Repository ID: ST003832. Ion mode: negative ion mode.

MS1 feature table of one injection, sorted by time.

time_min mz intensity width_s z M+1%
0.11 99.009 3.3e5 8 - -
0.19 116.929 4.5e5 17 - -
0.21 273.883 5.0e4 23 - -
0.21 111.009 2.4e5 19 - -
0.24 117.929 5.5e4 25 - -
0.32 99.009 3.3e5 11 - -
0.34 128.036 2.3e5 23 - -
0.50 111.009 2.4e5 8 - -
0.55 99.009 3.4e5 11 - -
0.58 111.009 2.4e5 8 - -
0.73 111.009 2.3e5 5 - -
0.81 111.009 2.3e5 20 - -
0.89 81.046 1.3e5 11 - -
0.94 128.036 2.1e5 20 - -
1.02 99.009 3.4e5 6 - -
1.09 128.036 2.1e5 19 - -
1.12 99.009 3.4e5 11 - -
1.30 111.009 2.4e5 6 - -
1.40 254.016 4.5e4 3 - -
1.43 865.512 1.1e5 9 1 56
1.43 867.525 7.1e4 9 1 56
1.43 909.557 4.6e4 11 - -
1.43 465.306 3.9e4 9 1 33
1.45 393.770 6.1e4 11 - -
1.46 883.542 4.5e5 11 1 46
1.46 747.523 2.8e5 11 - -
1.46 786.537 2.3e5 9 1 43
1.46 836.553 2.1e5 9 1 43
1.46 834.535 2.1e5 11 1 58
1.46 760.521 2.1e5 14 1 41
1.46 810.536 1.9e5 11 1 57
1.46 861.559 1.7e5 17 1 52
1.46 812.551 1.6e5 9 1 48
1.46 838.570 1.5e5 9 1 47
1.46 775.557 1.1e5 11 - -
1.46 819.525 1.1e5 9 1 48
1.46 863.573 1.1e5 15 1 42
1.46 857.527 1.1e5 9 1 42
1.46 776.565 9.7e4 26 1 42
1.46 98.398 8.8e4 9 - -
1.46 911.572 8.4e4 11 1 50
1.46 913.587 6.6e4 11 - -
1.46 773.541 6.5e4 11 - -
1.46 821.538 6.1e4 8 1 59
1.46 859.542 4.7e4 11 - -
1.46 98.510 4.2e4 8 - -
1.46 87.620 3.8e4 8 - -
1.47 534.303 9.4e4 11 1 33
1.48 750.552 4.0e5 52 1 53
1.48 764.531 3.6e5 27 1 54
1.48 484.307 3.2e5 12 1 29
1.48 626.275 3.0e5 12 1 28
1.48 312.292 2.8e5 12 1 21
1.48 722.518 2.8e5 42 1 43
1.48 748.535 2.7e5 26 1 39
1.48 434.310 1.2e5 12 1 30
1.48 945.364 1.1e5 11 1 64
1.48 307.196 1.0e5 17 1 26
1.48 284.260 1.0e5 12 1 17
1.48 351.222 7.6e4 11 - -
1.48 337.206 7.4e4 18 1 18
1.48 774.551 6.9e4 38 - -
1.48 746.517 6.1e4 20 - -
1.48 456.275 5.9e4 14 - -
1.48 395.249 5.7e4 15 1 25
1.48 72.703 5.4e4 8 - -
1.48 328.287 5.3e4 12 1 30
1.48 717.304 5.1e4 8 - -
1.48 740.529 4.7e4 39 - -
1.48 162.983 4.6e4 42 - -
1.48 91.178 4.5e4 6 - -
1.48 332.175 4.3e4 9 - -
1.48 473.284 3.8e4 8 1 24
1.48 425.259 3.8e4 17 - -
1.48 833.524 3.6e4 14 - -
1.50 339.201 2.1e5 17 - -
1.50 282.281 6.4e4 18 - -
1.50 381.233 6.3e4 14 - -
1.50 668.285 4.8e4 12 1 26
1.50 439.275 3.6e4 14 1 22
1.51 844.579 2.4e5 45 - -
1.51 742.544 2.1e5 52 1 45
1.51 892.578 1.4e5 36 1 60
1.51 894.594 1.2e5 39 1 57
1.51 866.563 1.1e5 33 - -
1.51 896.609 1.0e5 42 1 45
1.51 738.514 7.3e4 35 - -
1.51 916.576 6.3e4 20 1 51
1.51 313.079 5.3e4 17 1 24
1.51 891.565 5.2e4 26 - -
1.51 536.505 5.0e4 17 1 43
1.51 852.585 4.3e4 30 1 60
1.52 325.185 5.5e5 22 1 23
1.52 697.297 3.9e4 11 1 46
1.53 868.579 5.0e5 38 1 51
1.53 870.595 4.9e5 45 1 55
1.53 847.599 4.7e5 47 - -
1.53 842.564 3.9e5 42 - -
1.53 265.148 2.5e5 21 1 14
1.53 309.175 7.0e4 21 1 18
